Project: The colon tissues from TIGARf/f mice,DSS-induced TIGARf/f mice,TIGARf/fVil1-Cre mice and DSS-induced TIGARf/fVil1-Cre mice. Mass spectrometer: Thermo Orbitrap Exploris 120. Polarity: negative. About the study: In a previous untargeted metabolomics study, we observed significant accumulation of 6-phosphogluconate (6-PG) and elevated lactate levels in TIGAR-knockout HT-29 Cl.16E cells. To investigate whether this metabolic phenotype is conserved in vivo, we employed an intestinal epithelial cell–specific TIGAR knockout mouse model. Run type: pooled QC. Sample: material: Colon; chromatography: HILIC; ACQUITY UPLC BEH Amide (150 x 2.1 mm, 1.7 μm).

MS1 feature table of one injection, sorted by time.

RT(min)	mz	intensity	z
0.92	367.230	8.0e4	-
0.92	334.040	7.2e4	-
0.92	216.082	7.1e4	-
0.92	227.074	6.0e4	-
0.92	157.872	5.9e4	-
0.92	218.168	4.5e4	-
0.92	231.069	3.7e4	-
0.92	158.035	3.5e4	-
0.92	180.042	3.2e4	-
0.92	288.144	2.4e4	-
0.93	369.205	2.4e5	-
0.93	289.181	2.3e5	-
0.93	220.147	1.6e5	-
0.93	371.223	1.4e5	-
0.93	166.040	1.3e5	-
0.93	161.022	1.2e5	-
0.93	250.976	6.0e4	-
0.93	377.236	5.3e4	-
0.93	310.141	4.9e4	-
0.93	198.158	3.6e4	-
0.93	228.078	3.2e4	-
0.93	160.026	3.2e4	-
0.94	301.014	1.9e5	-
0.94	387.148	1.4e5	-
0.94	197.020	1.0e5	-
0.94	213.976	9.2e4	-
0.94	264.160	6.8e4	-
0.94	328.155	4.0e4	-
0.94	185.046	3.9e4	-
0.94	227.973	3.2e4	-
0.94	273.149	3.1e4	-
0.96	279.127	1.8e5	-
0.96	167.144	1.6e5	-
0.96	298.047	1.5e5	-
0.96	308.123	1.1e5	-
0.96	209.020	1.0e5	-
0.97	235.171	1.4e5	-
0.97	299.166	7.8e4	-
0.97	266.139	5.3e4	-
0.97	263.165	1.8e5	-
0.97	208.098	7.5e4	-
0.98	305.158	2.0e5	-
0.98	194.082	1.8e5	-
0.98	192.856	1.4e5	-
0.98	331.152	1.1e5	-
0.98	383.143	1.0e5	-
0.98	203.074	1.0e5	-
0.98	201.071	9.3e4	-
0.98	163.840	8.4e4	-
0.98	194.906	8.1e4	-
0.98	207.139	8.0e4	-
0.98	275.150	7.3e4	-
0.98	163.037	5.7e4	-
0.98	174.829	5.4e4	-
0.98	213.150	5.2e4	-
0.98	199.902	5.1e4	-
0.99	197.118	1.9e5	-
0.99	217.878	1.6e5	-
0.99	171.022	1.4e5	-
0.99	165.092	9.5e4	-
0.99	184.015	7.0e4	-
0.99	243.014	6.5e4	-
0.99	182.021	5.4e4	-
0.99	253.010	4.8e4	-
1.00	191.108	1.7e5	-
1.00	254.961	1.2e5	-
1.00	369.127	1.1e5	-
1.00	237.150	9.6e4	-
1.00	190.986	7.1e4	-
1.01	177.092	2.6e5	-
1.01	299.044	1.4e5	-
1.01	211.947	1.4e5	-
1.01	325.311	1.3e5	-
1.01	357.013	8.2e4	-
1.01	250.976	5.4e4	-
1.01	197.028	5.0e4	-
1.01	196.025	3.8e4	-
1.01	299.259	2.8e4	-
1.02	298.047	2.0e5	-
1.02	163.076	9.5e4	-
1.02	286.072	7.6e4	-
1.02	251.129	5.9e4	-
1.02	266.151	4.6e4	-
1.02	271.228	3.5e4	-
1.02	209.118	3.4e4	-
1.02	180.041	2.8e4	-
1.02	186.114	2.3e4	-
1.03	337.185	2.1e5	-
1.03	213.015	2.0e5	-
1.03	169.087	2.0e5	-
1.03	382.130	1.8e5	-
1.03	155.071	1.5e5	-
1.03	167.010	9.8e4	-
1.03	337.039	6.2e4	-
1.03	331.156	5.5e4	-
1.03	254.140	5.3e4	-
1.03	222.953	5.0e4	-
1.03	325.275	4.9e4	-
1.03	256.961	4.8e4	-
1.03	236.992	4.8e4	-
1.03	381.337	4.0e4	-
1.03	245.984	3.9e4	-
1.03	395.166	3.9e4	-
1.03	381.009	3.8e4	-
1.03	398.233	3.7e4	-
1.03	286.000	3.7e4	-
1.03	179.964	3.5e4	-
1.03	264.160	3.2e4	-
1.03	162.949	2.9e4	-
1.04	167.038	2.2e5	-
1.04	379.249	1.5e5	-
1.04	385.165	1.5e5	-
1.04	161.036	1.1e5	-
1.04	162.056	7.7e4	-
1.04	199.134	5.8e4	-
1.04	203.023	5.7e4	-
1.04	157.087	4.7e4	-
1.04	156.912	3.8e4	-
1.04	227.165	3.8e4	-
1.04	355.111	3.5e4	-
1.04	375.042	3.4e4	-
1.04	260.060	3.4e4	-
1.04	192.955	2.7e4	-
1.04	317.977	2.6e4	-
1.05	291.091	1.7e5	-
1.05	281.143	1.7e5	-
1.05	276.943	1.6e5	-
1.05	154.015	1.4e5	-
1.05	190.859	1.4e5	-
1.05	271.155	1.1e5	-
1.05	241.048	7.6e4	-
1.05	201.067	7.6e4	-
1.05	358.946	7.0e4	-
1.05	153.092	6.9e4	-
1.05	337.165	5.9e4	-
1.05	281.174	5.9e4	-
1.05	192.067	4.8e4	-
1.05	220.873	4.4e4	-
1.05	391.288	4.3e4	-
1.05	397.186	3.8e4	-
1.05	246.895	3.6e4	-
1.05	278.140	2.8e4	-
1.05	169.123	2.6e4	-
1.06	283.137	2.6e5	-
1.06	185.155	2.4e5	-
1.06	179.024	1.3e5	-
1.06	367.033	9.3e4	-
1.06	353.179	6.0e4	-
1.06	267.158	5.1e4	-
1.06	194.940	4.9e4	-
1.06	309.205	4.3e4	-
1.06	227.997	4.0e4	-
1.06	323.221	3.8e4	-
1.06	176.906	3.2e4	-
1.06	209.046	2.8e4	-
1.06	170.887	2.7e4	-
1.07	333.156	2.0e5	-
1.07	168.030	1.3e5	-
1.07	230.094	8.9e4	-
1.07	235.083	8.8e4	-
1.07	343.968	4.4e4	-
1.08	385.311	1.4e5	-
1.08	172.011	3.2e4	-
1.09	328.764	2.4e5	-
1.09	225.008	9.5e4	-
1.09	256.117	8.6e4	-
1.09	203.997	4.9e4	-
1.10	224.027	2.2e5	-
1.10	182.058	2.2e5	-
1.10	167.144	2.1e5	-
1.10	225.025	2.1e5	-
1.10	339.327	1.7e5	1
1.10	241.087	1.7e5	-
1.10	297.244	1.3e5	-
1.10	193.087	1.3e5	-
1.10	227.950	9.3e4	-
1.10	261.088	8.8e4	-
1.10	339.163	7.8e4	-
1.10	196.062	6.6e4	-
1.10	258.023	6.2e4	-
1.10	236.128	6.1e4	-
1.10	228.078	5.3e4	-
1.10	208.936	4.4e4	-
1.10	235.122	3.7e4	-
1.10	226.181	2.4e5	-
1.10	209.990	2.1e5	-
1.10	393.299	2.0e5	-
1.10	323.296	1.6e5	-
1.10	301.006	1.5e5	-
1.10	286.083	1.3e5	-
1.10	244.966	7.1e4	-
1.10	191.984	6.4e4	-
1.10	228.205	6.1e4	-
1.10	174.969	5.7e4	-
1.10	225.186	5.6e4	-
1.10	157.953	5.2e4	-
1.10	231.978	4.1e4	-
1.10	198.158	3.4e4	-
1.10	166.015	3.1e4	-
1.10	299.166	2.9e4	-
